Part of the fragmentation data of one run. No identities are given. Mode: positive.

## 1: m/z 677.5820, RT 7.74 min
677.5767 100
579.5327 62
59.0637 24
617.1712 5
579.4871 2
95.0876 1

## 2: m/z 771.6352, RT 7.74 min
771.6288 100
630.6179 62
612.6094 16
753.6229 9
264.2667 3
710.5835 3
184.0724 2

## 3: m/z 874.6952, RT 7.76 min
816.6470 100
184.0730 85
815.5834 5
787.6701 5

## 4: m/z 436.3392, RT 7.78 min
391.2858 100
149.0224 72
279.1459 8
279.1610 8
353.2133 6
153.0619 6
84.0786 6

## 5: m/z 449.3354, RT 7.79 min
449.3399 100
59.0630 61
419.3369 6
420.3182 4
428.8145 3

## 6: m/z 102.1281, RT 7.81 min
102.1298 100
60.0478 38
60.0848 31
58.0672 6
74.0987 4
72.0825 1

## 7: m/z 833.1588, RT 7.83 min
833.1556 100
803.6197 6
630.6240 5
184.0714 4
612.6099 4
518.3492 2
631.6199 2
828.6943 1
819.6973 1
649.5084 1
829.9750 1
827.6671 1
774.5511 1
650.5682 1
631.5999 1
612.5814 1
361.2735 1
613.6094 1
473.3398 1

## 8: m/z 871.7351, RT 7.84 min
813.6808 100
871.7389 20
184.0725 16
811.6656 2

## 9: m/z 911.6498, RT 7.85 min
911.6436 100
853.6844 81
184.0731 7
824.6533 4
852.6768 4
794.6777 2
852.7008 2

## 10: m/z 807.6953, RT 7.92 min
807.6887 100
748.6157 18
624.6285 6
184.0730 2
666.5903 1
388.2886 1
748.4852 1
594.6161 1
600.6094 1
387.2901 1
361.2717 1

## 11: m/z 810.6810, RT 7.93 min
792.6672 100
630.6171 45
184.0728 36
751.5746 24
264.2676 17
612.6088 13
627.5889 9
648.6265 5
669.6094 4
262.2519 4
627.5245 3
600.6071 3

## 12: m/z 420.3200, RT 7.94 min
420.3185 100
411.3105 24
313.0017 11
264.2712 11
337.1831 9
325.0452 7
325.0327 6
162.9529 5
337.2151 4
294.9883 4
162.9438 4
301.2088 4
295.2130 4
403.1469 3
402.1634 3
343.0488 3
118.9212 2
403.2411 2
88.1126 2
266.9749 2
149.0190 1
86.1015 1

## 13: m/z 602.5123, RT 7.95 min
236.2351 100
584.5797 64
264.2714 63
369.3510 63
88.1147 49
170.1113 22
567.5150 21
385.3373 17
314.2707 12
243.2081 7
224.2410 7

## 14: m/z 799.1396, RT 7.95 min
184.0759 100
391.2798 38
739.5654 33
774.6255 28
774.6648 23
618.5948 17
279.2902 14
167.0372 13
149.0237 10
617.5210 5
392.2731 4

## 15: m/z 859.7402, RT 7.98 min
801.6804 100
184.0727 20
758.5732 3
796.6614 3

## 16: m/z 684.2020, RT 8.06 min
684.1989 100
429.0894 24
341.0184 18
355.0699 11
221.0852 4
207.0316 3
281.0548 3
266.9964 2
400.9874 2
147.0646 1
489.0522 1
445.1190 1
295.1020 1
324.9830 1
326.9704 1

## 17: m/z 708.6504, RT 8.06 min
708.6487 100
88.1135 99
603.5903 15
621.5908 10
607.3851 8
663.4625 7
495.2635 6
89.1165 4
663.4319 4
593.5110 4
667.2275 4
551.3130 4
602.5833 2
551.3339 2
88.0777 2

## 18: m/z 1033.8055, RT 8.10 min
643.5264 100
1033.8048 82
413.2664 30
642.5873 7
957.7529 3
633.6322 2
632.6338 2

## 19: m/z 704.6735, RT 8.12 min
184.0726 100
59.0640 26
185.0733 15
628.6080 6
589.5432 6
124.9974 4
313.2776 3
646.5932 3
100.1179 2
143.1553 2

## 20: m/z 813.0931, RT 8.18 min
184.0742 100
788.6260 24
788.5986 17
809.5977 13
632.6263 12
808.5776 11
778.6147 11
810.5718 10
185.0761 9
628.5471 9
650.6349 9
631.6064 7
779.5980 7
810.6055 7
787.6463 6
786.5989 5
620.6423 4
266.2690 4
810.6407 4
810.6758 4
794.7009 4
780.6231 4

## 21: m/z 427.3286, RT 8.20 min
427.3273 100
418.3203 23
162.9464 14
264.2674 8
222.0182 5
185.1134 3
295.2056 2
88.1138 2
118.9240 1
240.0337 1
86.0979 1
410.3160 1
139.1146 1
376.3843 1
184.0708 1
376.4034 1
286.6874 1
286.2032 1
213.1238 1
262.9835 1
136.9305 1
412.3250 1

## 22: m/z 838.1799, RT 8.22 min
778.6066 100
654.6143 65
779.6111 56
655.6184 25
838.1824 23

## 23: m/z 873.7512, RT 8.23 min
815.6971 100
873.7492 18
184.0726 16
786.6006 8
814.5815 2

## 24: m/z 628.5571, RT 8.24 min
628.5515 100
411.3482 37
467.4084 35
383.3151 32
593.5479 19
439.3771 12
313.2723 10
355.3194 9
355.2846 8
495.4416 7
183.1711 2
611.5555 2
309.2792 2
262.2494 2
127.1133 1
523.4767 1

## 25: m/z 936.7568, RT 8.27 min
878.6982 100
851.6930 25
936.7519 17
184.0729 7
792.6241 5

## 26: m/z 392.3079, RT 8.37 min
149.0236 100
150.0270 50
167.0338 13
280.1642 7
168.0383 7
279.1610 4
71.0878 3
262.1525 2

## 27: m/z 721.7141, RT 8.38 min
604.6005 100
721.7167 56
264.2688 28
622.6090 26
586.5903 12
661.4980 12
630.6135 9
574.5725 6
88.1133 6
580.5315 5
451.2186 4
321.2083 4
648.6270 4
74.0983 3
323.2256 3
404.3356 3
579.5320 3
282.2745 2
59.0655 2

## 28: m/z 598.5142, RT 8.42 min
369.3508 100
598.5194 25
563.5391 13
581.4976 10
313.2730 6
581.5442 5
339.2892 5
580.5275 4
213.1463 4
175.1480 3
581.5737 3
581.5629 2
287.2778 2
245.2272 2

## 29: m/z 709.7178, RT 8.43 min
709.7143 100
88.1132 33
604.6016 19
622.6108 7
264.2694 3
586.5905 1
707.4493 1

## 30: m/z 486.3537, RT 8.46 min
88.1136 100
427.3281 24
403.2406 17
59.0637 2

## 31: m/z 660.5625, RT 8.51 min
660.5693 100
642.6059 3
429.3779 3
262.2511 3
264.2672 1

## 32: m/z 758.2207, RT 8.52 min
758.2197 100
281.0502 17
503.1059 14
429.0872 10
341.0183 8
415.0349 6
355.0682 6
221.0827 4
147.0649 2
207.0298 2
326.9660 2
741.1993 1
184.0722 1
295.1039 1
475.0028 1
266.9963 1
324.9866 1

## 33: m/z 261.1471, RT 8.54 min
98.9756 100
141.0043 61
160.0344 51
140.0035 45
159.0307 43
99.9782 38
158.9958 27
220.0563 24
201.0680 21
88.1101 19
201.0291 18
141.0381 17
201.0927 15
178.0526 15
159.9707 14
160.0038 13
101.9449 13
244.1372 12
220.0908 12
159.9893 11
101.0104 10
200.0636 10

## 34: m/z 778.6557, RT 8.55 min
778.6541 100
743.6207 99
473.3295 25
221.0470 18
725.6171 10
761.6459 6
761.6212 5
461.3010 4
725.5707 4
713.5597 4
719.4733 3
237.0408 3
209.0115 3
701.5651 3
760.6595 3
489.3191 3
579.5417 2
193.0154 2
491.3302 2
696.6029 2
491.3476 2

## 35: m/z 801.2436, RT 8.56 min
801.2440 100
184.0731 33
219.1720 12
59.0623 9
658.6157 5
784.5233 4
660.6293 3
792.1081 2
670.6085 2

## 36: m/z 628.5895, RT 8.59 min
628.5984 100
593.5476 41
411.3429 14
341.3053 11
383.3121 10
611.5880 9
467.4029 7
439.3635 4
610.6232 3
355.3120 3
327.2824 2
313.2747 2
369.3498 2
355.2342 2
88.1101 2
439.3789 2
327.2962 1
611.4815 1
467.4243 1
411.3727 1
331.2334 1
71.0883 1

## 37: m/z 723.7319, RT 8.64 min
723.7318 100
88.1135 38
618.6179 24
636.6260 10
264.2689 5
600.5994 2
282.2799 1
624.6301 1

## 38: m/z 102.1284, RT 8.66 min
102.1294 100
60.0479 42
60.0846 33
58.0684 12
74.0976 8
72.0833 2
57.0750 1

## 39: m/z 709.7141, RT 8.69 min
709.7086 100
618.6172 26
636.6310 8
74.0982 6
59.0627 5
250.2519 3
88.1130 3
646.6469 3
608.3867 3
264.2697 3
664.6823 2
594.5190 2
651.6517 2
650.6292 2
650.6540 2
633.6357 2
668.2370 2
636.6652 1
664.4355 1
370.3604 1
622.6000 1
600.6147 1

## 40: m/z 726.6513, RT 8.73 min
88.1133 100
667.4907 44
523.4799 37
685.4365 36
611.5353 30
369.3563 27
668.6398 22
543.4814 19
308.2833 17
709.4904 16
691.5809 16
709.6138 15
414.2734 14
413.2714 14
523.4597 13
585.5255 13
441.2435 13
708.6846 13
335.1220 11
691.6143 9
668.6027 9
357.2043 8

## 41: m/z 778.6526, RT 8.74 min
743.6196 100
778.6584 91
473.3272 27
221.0479 20
725.6070 12
761.6227 10
461.2914 7
237.0402 4
731.5835 4
760.6464 3
193.0154 3
489.3246 3
491.3387 3
713.5753 3
209.0121 2
701.5560 2
760.7544 2

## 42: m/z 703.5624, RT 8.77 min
703.5644 100
184.0730 10
335.2180 3
313.1650 1
685.5530 1

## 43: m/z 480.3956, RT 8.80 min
480.3930 100
88.1127 88
89.1165 29
463.3760 5
379.1994 3
90.1177 2
397.1916 2

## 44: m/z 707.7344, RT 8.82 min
707.7299 100
88.1142 26
620.6312 16
524.4709 13
523.4696 10
644.6400 9
672.5989 8
639.6324 8
690.7123 8
608.6340 7
672.5680 6
634.6347 5
690.5501 5
690.6432 5
59.0641 4
630.5367 4
689.6658 4
184.0685 3
662.6465 3
462.3820 3
371.3579 2
644.6081 2

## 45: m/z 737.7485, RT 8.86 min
737.7457 100
88.1135 55
632.6322 40
650.6420 16
264.2679 7
614.6218 3
735.3906 1
282.2790 1

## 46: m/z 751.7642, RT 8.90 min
751.7636 100
102.1289 45
632.6337 11
634.6404 8
650.6426 5
710.3842 4
88.1136 4
264.2691 3
652.6498 2
101.1079 2
633.6365 2
432.3530 1
265.2711 1
616.6232 1
60.0833 1

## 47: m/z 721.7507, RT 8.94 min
721.7523 100
88.1133 30
634.6484 10
580.5378 4
658.6525 2
451.2151 2
616.6252 1
59.0622 1
676.6546 1
686.6230 1
266.2872 1
719.4392 1
686.5906 1
606.5582 1
370.3483 1
703.6508 1

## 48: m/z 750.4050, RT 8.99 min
709.3783 100
750.4053 14

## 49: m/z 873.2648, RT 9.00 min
873.2661 100
786.5939 16
59.0634 6
575.4735 3
184.0751 2
813.5939 1
603.5394 1
600.5161 1

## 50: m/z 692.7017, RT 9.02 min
692.6980 100
59.0627 9
347.1735 8
657.5822 8
404.2392 8
460.3029 6
348.1815 6
577.5225 5
675.6694 4
657.6407 3
403.2314 3
369.3470 3
403.2440 3
393.3278 2
674.6434 2
370.3628 2
88.1138 2
459.3043 2
674.6729 2
675.6295 2
657.6712 2
339.2828 2

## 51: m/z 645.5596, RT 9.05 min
645.5659 100
369.3506 95
367.3369 12
277.2180 9
460.2852 5
161.1328 5
281.1872 5
183.2107 5
463.4015 5
463.3814 4
98.9861 4
175.1508 3
233.2238 3
459.2846 2
243.2140 2
627.5913 2
147.1143 2

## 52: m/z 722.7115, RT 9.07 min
722.7096 100
59.0633 10
369.3503 9
646.6441 3
425.3631 3
449.3569 3
575.4997 2
521.4511 2
607.5626 2
686.6476 1
671.5742 1
522.5247 1
704.6876 1
451.3821 1
579.5418 1
687.6029 1
664.6581 1
687.6328 1
581.5398 1
264.2713 1
451.2224 1
423.3492 1

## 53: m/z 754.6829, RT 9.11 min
754.6852 100
551.4992 27
88.1133 24
523.4727 16
672.6271 5
481.3861 5
719.5908 4
653.6689 3
639.5684 3
613.5544 3
102.1290 3
737.6209 2
523.4516 2
686.6176 2
667.6747 2
737.5443 2
695.5017 2
495.4291 2
89.1185 2
571.4732 2
577.5165 2
369.3539 1

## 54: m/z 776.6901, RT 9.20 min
640.6269 100
88.1133 19
675.6654 18
360.3467 17
759.5477 15
716.5535 10
577.5210 10
716.4732 8
577.5051 7
477.3531 7
549.4924 6
552.4943 5
184.0737 5
759.7122 5
575.4876 5
503.3716 5
680.6277 5
549.4659 5
680.6078 4
523.4576 4
118.0877 4
553.5129 4

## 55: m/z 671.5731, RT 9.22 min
671.5823 100
369.3504 72
303.2234 10
636.5889 10
303.2459 7
636.6116 5
273.2663 4
367.3310 4
147.1174 4
285.2365 4
665.6448 3
653.6705 3
135.1154 2
161.1381 2
151.1530 2
243.2163 2
121.1000 2

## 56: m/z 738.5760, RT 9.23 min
738.5770 100
680.6194 38
464.3843 10
440.3802 8
438.3672 8
465.3839 7
439.3730 6
580.5397 6
577.5040 6
463.3806 5
685.5527 5
433.2839 5
551.4940 4
576.5165 4
80.9492 4
721.6191 3
721.5547 3
523.4489 3
441.3883 3
736.2384 3
721.5964 2
575.5040 2

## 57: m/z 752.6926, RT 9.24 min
752.6838 100
88.1129 23
392.2896 1
717.6871 1
89.1163 1
113.0965 1
361.2744 1

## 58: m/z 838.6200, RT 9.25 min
778.5858 100
543.4395 24
761.5076 15
821.6608 14
773.5394 12
595.4698 11
419.2419 10
791.5461 7
551.4955 6
680.6051 6
577.5113 6
599.4958 4
780.5542 4
541.4274 4
597.4827 3
498.3095 3
549.4847 3
547.4733 3
545.4570 3
779.6006 3
550.4980 3
521.2578 3

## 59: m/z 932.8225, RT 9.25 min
932.8116 100
621.4891 12
623.4993 8
88.1134 5
915.6951 5
613.4774 2
611.4604 2
897.7564 2
337.2698 1
615.4977 1
59.0639 1
619.5027 1
897.7119 1
828.6217 1
605.5583 1
603.5352 1
855.7318 1
631.4860 1
617.4850 1
577.5220 1
619.4647 1

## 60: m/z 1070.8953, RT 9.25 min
1070.8896 100
413.2651 85
680.6182 80
663.4567 3

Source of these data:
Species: Homo sapiens
Treatment: peak exercise
Method: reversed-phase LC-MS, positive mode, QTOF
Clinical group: healthy control
Material: plasma
Data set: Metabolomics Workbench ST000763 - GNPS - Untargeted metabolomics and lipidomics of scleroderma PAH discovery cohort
